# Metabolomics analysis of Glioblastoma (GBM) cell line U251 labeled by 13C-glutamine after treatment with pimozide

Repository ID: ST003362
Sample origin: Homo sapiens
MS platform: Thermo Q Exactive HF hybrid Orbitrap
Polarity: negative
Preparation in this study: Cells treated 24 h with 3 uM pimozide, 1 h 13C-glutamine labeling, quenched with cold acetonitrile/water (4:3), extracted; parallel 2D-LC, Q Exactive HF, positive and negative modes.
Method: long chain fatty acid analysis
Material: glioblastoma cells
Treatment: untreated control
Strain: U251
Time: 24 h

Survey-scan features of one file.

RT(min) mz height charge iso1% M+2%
7.18 391.000 1.1e5 - - -
7.18 339.008 1.1e5 - - -
7.18 307.001 9.9e4 - - -
7.18 485.091 9.7e4 - - -
7.18 284.998 9.6e4 - - -
7.18 319.002 8.6e4 - - -
7.18 267.008 8.4e4 - - -
7.18 240.992 7.3e4 - - -
7.18 299.014 7.2e4 - - -
7.18 368.997 6.9e4 - - -
7.18 269.004 6.5e4 - - -
7.18 224.998 6.3e4 - - -
7.18 326.989 6.2e4 - - -
7.18 365.026 6.1e4 - - -
7.18 336.991 5.8e4 - - -
7.18 478.757 1.9e5 2 53 -
7.18 283.002 9.3e4 - - -
7.18 289.011 8.7e4 - - -
7.18 295.001 6.9e4 - - -
7.18 433.013 6.8e4 - - -
7.18 447.029 6.6e4 - - -
7.18 255.007 5.9e4 - - -
7.19 281.143 1.5e5 - - -
7.19 303.008 9.0e4 - - -
7.19 451.040 7.7e4 - - -
7.19 315.008 6.7e4 - - -
7.19 451.002 6.2e4 - - -
7.19 323.150 1.2e5 - - -
7.19 419.035 9.0e4 - - -
7.19 415.024 6.4e4 - - -
7.21 223.134 2.5e5 - - -
7.22 269.122 9.3e4 - - -
7.26 353.048 1.9e5 - - -
7.28 447.221 9.9e4 - - -
7.28 389.182 8.0e4 - - -
7.28 526.361 6.5e4 1 29 -
7.28 461.235 1.2e5 1 35 -
7.28 375.166 8.4e4 - - -
7.29 613.395 1.1e5 1 38 -
7.29 181.124 8.7e4 - - -
7.30 279.127 7.6e4 - - -
7.31 271.155 6.1e4 - - -
7.32 429.080 6.5e4 - - -
7.33 714.443 6.1e4 1 42 -
7.34 641.401 1.3e5 1 38 -
7.36 440.206 5.7e4 - - -
7.38 307.155 3.1e5 1 20 -
7.40 300.992 9.3e4 - - -
7.40 375.181 9.1e4 - - -
7.41 361.165 1.7e5 - - -
7.41 256.986 7.6e4 - - -
7.41 587.357 6.7e4 - - -
7.41 356.171 6.9e4 - - -
7.41 221.155 2.3e5 1 16 -
7.42 236.106 3.0e5 1 18 -
7.42 220.147 5.7e4 - - -
7.42 668.429 2.3e5 1 46 10
7.42 282.207 1.9e5 - - -
7.42 484.267 7.1e4 - - -
7.42 329.154 6.1e4 - - -
7.43 284.114 1.6e5 - - -
7.43 305.004 1.2e5 - - -
7.43 658.364 8.5e4 1 43 -
7.43 279.160 6.0e4 - - -
7.44 194.083 1.2e5 - - -
7.45 284.053 7.6e4 - - -
7.45 213.150 3.1e5 - - -
7.45 455.349 7.2e4 1 21 -
7.46 215.129 1.3e5 - - -
7.46 549.104 2.3e5 1 35 -
7.46 227.057 7.6e4 - - -
7.47 188.972 9.0e4 - - -
7.48 270.125 1.0e5 - - -
7.49 418.318 1.9e5 1 28 -
7.49 405.306 5.6e4 - - -
7.50 644.376 7.4e4 - - -
7.50 404.302 2.2e5 - - -
7.50 354.088 8.8e4 - - -
7.51 499.349 1.0e5 - - -
7.51 353.005 7.5e4 - - -
7.52 636.375 1.0e5 1 36 -
7.52 494.184 1.2e5 - - -
7.52 556.327 1.1e5 1 38 -
7.52 329.197 7.2e4 - - -
7.53 389.004 6.8e4 - - -
7.53 469.031 1.0e5 - - -
7.53 570.342 1.1e5 1 30 -
7.53 583.337 5.7e4 - - -
7.53 418.255 1.7e5 - - -
7.53 241.145 1.6e5 - - -
7.53 472.222 1.3e5 1 14 -
7.53 324.992 6.4e4 - - -
7.53 750.503 5.7e4 - - -
7.53 285.017 5.6e4 - - -
7.54 363.009 8.1e4 - - -
7.54 298.995 6.0e4 - - -
7.54 209.155 5.7e4 - - -
7.54 785.476 2.7e5 - - -
7.54 412.218 2.3e5 1 29 -
7.54 197.155 1.3e5 - - -
7.54 787.475 1.3e5 1 41 -
7.54 749.501 1.2e5 - - -
7.54 465.019 7.7e4 - - -
7.54 490.186 7.2e4 - - -
7.54 462.262 6.8e4 - - -
7.54 307.020 6.3e4 - - -
7.54 356.997 9.4e4 - - -
7.54 241.574 8.6e4 - - -
7.54 272.998 7.7e4 - - -
7.55 488.238 1.6e5 - - -
7.55 786.476 1.3e5 - - -
7.55 314.989 6.1e4 - - -
7.55 593.131 1.0e5 1 40 -
7.55 320.998 9.6e4 - - -
7.55 269.176 8.4e4 - - -
7.56 279.007 7.8e4 - - -
7.56 332.999 7.3e4 - - -
7.56 311.014 6.3e4 - - -
7.56 288.992 5.8e4 - - -
7.56 421.012 5.6e4 - - -
7.56 570.388 1.3e5 1 34 -
7.56 241.072 2.8e5 - - -
7.57 327.164 1.8e5 - - -
7.57 362.292 7.0e4 - - -
7.57 607.111 6.9e4 1 32 -
7.58 348.276 8.5e4 - - -
7.58 313.166 2.0e5 - - -
7.58 368.212 1.2e5 1 18 -
7.59 210.078 5.8e4 - - -
7.61 381.222 1.6e5 - - -
7.62 315.198 1.4e5 1 22 -
7.63 449.150 7.6e4 1 21 -
7.63 283.155 6.6e4 - - -
7.63 352.216 1.9e5 1 16 -
7.63 283.192 1.2e5 1 18 -
7.64 237.117 3.2e5 1 11 -
7.65 497.349 1.0e5 1 33 -
7.66 511.364 1.5e5 1 36 -
7.71 541.240 5.6e4 - - -
7.72 299.187 9.9e4 1 19 -
7.73 446.191 2.4e5 1 23 -
7.73 385.166 1.6e5 1 27 -
7.73 307.117 5.7e4 - - -
7.74 196.143 8.6e4 - - -
7.74 428.172 6.6e4 - - -
7.74 515.121 5.4e4 - - -
7.74 225.150 9.8e4 - - -
7.74 425.339 6.1e4 - - -
7.75 291.163 2.1e5 1 17 -
7.75 439.318 6.3e4 - - -
7.75 425.303 7.6e4 - - -
7.76 480.306 7.2e4 - - -
7.76 346.995 5.9e4 - - -
7.77 483.355 9.8e4 - - -
7.77 512.243 7.2e4 1 40 -
7.77 351.145 5.6e4 - - -
7.78 281.176 1.7e5 - - -
7.79 408.240 1.3e5 1 25 -
7.79 362.292 1.4e5 - - -
7.79 491.192 9.2e4 1 29 -
7.79 348.276 1.6e5 1 20 -
7.79 505.207 8.6e4 1 31 -
7.81 297.117 9.9e4 1 19 -
7.81 371.292 5.7e4 - - -
7.83 484.305 8.6e4 1 28 -
7.84 470.289 1.1e5 - - -
7.84 285.171 5.5e4 - - -
7.85 243.197 9.7e4 - - -
7.86 239.165 6.2e4 - - -
7.86 520.349 1.1e5 - - -
7.86 224.166 1.2e5 - - -
7.86 506.334 1.1e5 - - -
7.87 209.155 3.4e5 1 14 -
7.87 201.150 1.7e5 - - -
7.87 446.074 9.8e4 - - -
7.89 475.197 1.0e5 - - -
7.89 489.212 1.1e5 1 36 -
7.90 286.052 1.9e5 1 22 -
7.90 329.197 1.3e5 1 21 -
7.90 257.049 8.3e4 - - -
7.90 333.086 5.9e4 - - -
7.90 327.164 2.6e5 1 19 -
7.91 225.111 1.5e5 - - -
7.91 343.213 1.1e5 1 24 -
7.92 281.143 8.9e4 - - -
7.92 267.197 1.4e5 - - -
7.95 404.302 5.9e4 - - -
7.95 237.150 1.9e5 - - -
7.96 427.123 5.7e4 1 29 -
7.97 440.325 1.2e5 1 27 -
7.97 284.223 5.8e4 - - -
7.99 459.202 1.4e5 1 30 -
7.99 473.218 1.3e5 1 29 -
8.00 267.124 8.9e4 - - -
8.01 475.196 1.2e5 1 27 -
8.02 489.212 8.7e4 - - -
8.02 313.166 2.2e5 1 20 -
8.03 431.221 8.6e4 1 25 38
8.03 458.241 8.3e4 - - -
8.03 369.981 9.8e4 - - -
8.03 403.002 5.5e4 - - -
8.03 396.248 3.1e5 1 15 -
8.04 335.053 2.6e5 1 17 -
8.04 269.176 5.5e4 - - -
8.05 229.181 7.2e4 - - -
8.07 243.197 2.2e5 1 15 -
8.08 353.198 3.3e5 1 22 -
8.08 506.334 1.3e5 - - -
8.08 520.350 1.3e5 1 29 -
8.08 244.164 6.7e4 - - -
8.09 399.005 6.9e4 - - -
8.11 287.223 5.5e4 - - -
8.11 440.996 7.7e4 - - -
8.12 378.999 7.2e4 - - -
8.12 374.292 7.6e4 1 25 -
8.12 360.276 7.9e4 1 25 -
8.13 235.134 1.5e5 - - -
8.14 541.242 1.7e5 - - -
8.14 510.285 5.4e4 1 36 -
8.15 325.011 7.9e4 - - -
8.17 221.155 9.0e4 - - -
8.17 558.342 6.4e4 1 36 -
8.17 364.214 1.2e5 - - -
8.17 643.357 9.5e4 1 32 -
8.17 629.342 7.7e4 1 30 -
8.17 544.326 8.3e4 1 29 -
8.19 587.308 9.1e4 1 34 -
8.19 211.088 1.6e5 1 16 -
8.20 385.308 1.1e5 1 23 -
8.20 239.166 8.2e4 - - -
8.20 283.155 3.4e5 1 17 -
8.22 195.086 1.1e5 - - -
8.22 376.253 1.7e5 1 25 -
8.23 431.171 1.7e5 1 33 -
8.23 471.744 7.0e4 2 55 -
8.23 241.181 2.5e5 1 12 -
8.24 285.153 1.2e5 - - -
8.24 297.171 3.7e5 1 19 -
8.24 738.894 1.6e5 2 84 -
8.25 320.191 2.1e5 1 18 -
8.28 425.303 6.4e4 - - -
8.28 439.318 5.5e4 - - -
8.28 617.779 9.0e4 2 67 -
8.29 467.266 1.1e5 1 29 -
8.29 510.285 5.6e4 - - -
8.31 376.253 8.6e4 1 29 -
8.32 213.150 2.3e5 - - -
8.33 374.292 1.1e5 1 22 -
8.33 360.276 1.3e5 1 21 -
8.34 609.782 5.9e4 2 69 -
8.36 475.194 6.3e4 1 30 -
8.37 489.212 6.6e4 - - -
8.38 601.783 1.2e5 - - -
8.38 267.161 3.5e5 1 17 -
8.39 311.187 2.4e5 1 18 -
8.39 602.285 7.5e4 2 38 -
8.39 468.345 6.6e4 - - -
8.39 229.145 5.9e4 - - -
8.40 243.197 1.0e5 - - -
8.41 295.156 1.2e5 1 16 -
8.41 474.222 9.9e4 - - -
8.41 473.219 3.5e5 - - -
8.41 459.203 3.1e5 1 28 7
8.41 376.253 2.2e5 1 20 -
8.41 396.251 9.0e4 1 29 -
8.45 193.124 8.9e4 - - -
8.45 281.140 8.2e4 - - -
8.46 238.190 7.3e4 - - -
8.46 300.218 1.1e5 - - -
8.46 467.296 7.7e4 - - -
8.46 397.308 7.0e4 - - -
8.46 436.272 5.9e4 1 29 -
8.47 575.287 9.3e4 1 39 -
8.47 561.271 1.0e5 1 34 -
8.48 394.237 5.9e4 - - -
8.50 511.387 5.6e4 - - -
8.50 514.315 7.4e4 - - -
8.51 510.284 1.2e5 - - -
8.51 524.300 9.7e4 1 29 -
8.53 283.138 3.6e5 1 18 -
8.53 427.355 1.1e5 1 31 -
8.53 295.138 8.6e4 - - -
8.53 401.165 3.3e5 1 21 -
8.53 552.150 1.6e5 - - -
8.55 249.079 1.4e5 2 34 -
8.55 251.130 1.2e5 1 15 -
8.55 495.261 7.4e4 - - -
8.57 277.145 1.0e5 - - -
8.57 475.196 2.6e5 - - -
8.57 489.213 2.4e5 1 30 -
8.57 243.197 1.5e5 1 15 -
8.57 297.171 3.1e5 1 21 -
8.57 283.156 8.4e4 - - -
8.57 250.154 8.0e4 - - -
8.58 476.200 7.7e4 - - -
8.58 302.234 1.5e5 1 22 -
8.59 313.239 2.6e5 - - -
8.59 418.318 1.6e5 1 22 -
8.59 286.186 6.4e4 - - -
8.60 404.303 1.9e5 1 25 -
8.61 355.297 3.5e5 1 24 -
8.61 323.151 1.0e5 - - -
8.62 339.182 1.0e5 - - -
8.62 376.307 1.3e5 - - -
8.63 230.185 6.8e4 - - -
8.63 257.213 6.3e4 - - -
8.63 414.261 5.5e4 - - -
8.63 362.292 1.5e5 1 24 -
8.63 615.317 6.6e4 - - -
8.64 529.031 6.3e4 - - -
8.64 283.192 9.1e4 - - -
8.65 376.272 8.9e4 - - -
8.65 497.168 7.3e4 - - -
8.65 341.233 1.4e5 - - -
8.65 497.025 7.4e4 - - -
8.66 505.009 1.1e5 - - -
8.66 390.287 9.7e4 - - -
8.66 302.988 6.0e4 - - -
8.66 371.016 8.0e4 - - -
8.66 462.212 6.3e4 - - -
8.66 513.187 5.5e4 - - -
8.66 473.003 9.6e4 - - -
8.66 503.115 2.2e5 1 31 -
8.66 455.014 1.1e5 - - -
8.66 501.038 9.0e4 - - -
8.66 485.104 6.9e4 1 46 -
8.66 451.171 6.3e4 - - -
8.66 374.988 5.9e4 - - -
8.67 499.172 2.2e5 - - -
8.67 255.161 8.9e4 - - -
8.67 483.008 7.0e4 - - -
8.67 365.004 5.6e4 - - -
8.67 283.138 2.8e5 1 18 -
8.67 329.234 1.3e5 - - -
8.67 503.229 6.7e4 - - -
8.67 345.018 5.9e4 - - -
8.67 350.987 5.5e4 - - -
8.67 322.994 1.1e5 - - -
8.67 533.046 8.1e4 - - -
8.67 331.002 7.2e4 - - -
8.67 355.170 6.6e4 - - -
8.67 500.175 5.7e4 - - -
8.68 334.995 7.0e4 - - -
8.68 487.020 1.2e5 - - -
8.68 519.028 1.1e5 - - -
8.68 565.052 5.5e4 - - -
8.68 397.011 5.4e4 - - -
8.68 296.998 9.2e4 - - -
8.68 515.012 9.0e4 - - -
8.68 344.998 5.5e4 - - -
8.68 337.011 8.5e4 - - -
8.68 338.989 7.3e4 - - -
8.69 385.011 6.5e4 - - -
8.69 341.180 2.4e5 1 21 -
8.69 343.001 7.8e4 - - -
8.69 483.047 5.9e4 - - -
8.70 240.065 1.4e5 - - -
8.70 254.185 1.3e5 - - -
8.70 368.194 1.9e5 - - -
8.71 394.237 6.0e4 - - -
8.72 283.155 7.7e4 - - -
8.73 397.308 1.6e5 1 23 -
8.73 496.305 1.1e5 - - -
8.74 373.260 6.9e4 - - -
8.75 253.083 3.0e5 - - -
8.75 282.099 9.0e4 - - -
8.75 509.327 7.4e4 - - -
8.75 495.311 7.9e4 - - -
8.76 223.134 1.9e5 1 14 -
8.76 424.248 1.2e5 - - -
8.77 234.065 3.1e5 - - -
8.77 469.136 1.8e5 - - -
8.77 285.207 1.4e5 - - -
8.77 241.145 6.8e4 - - -
8.78 495.370 1.7e5 1 31 -
8.78 302.234 1.3e5 1 22 -
8.78 288.218 1.2e5 1 18 -
8.78 481.354 1.1e5 1 34 -
8.78 253.123 5.8e4 - - -
8.78 468.237 1.8e5 1 27 -
8.78 279.127 8.1e4 - - -
8.78 731.423 6.3e4 1 40 -
8.78 417.280 3.3e5 - - -
8.78 393.250 2.1e5 1 22 -
8.78 407.266 2.0e5 1 25 -
8.79 481.136 8.3e4 - - -
8.79 234.566 8.1e4 - - -
8.79 418.283 7.8e4 - - -
8.80 456.018 5.7e4 - - -
8.80 543.257 5.5e4 - - -
8.81 586.347 7.3e4 - - -
8.82 308.191 1.1e5 - - -
8.83 329.234 1.6e5 1 19 -
8.83 438.214 1.3e5 - - -
8.83 243.197 1.0e5 - - -
8.83 207.139 6.0e4 - - -
8.84 255.088 3.5e5 - - -
8.84 481.302 2.6e5 1 25 -
8.84 345.037 5.8e4 - - -
8.85 467.287 2.7e5 1 24 -
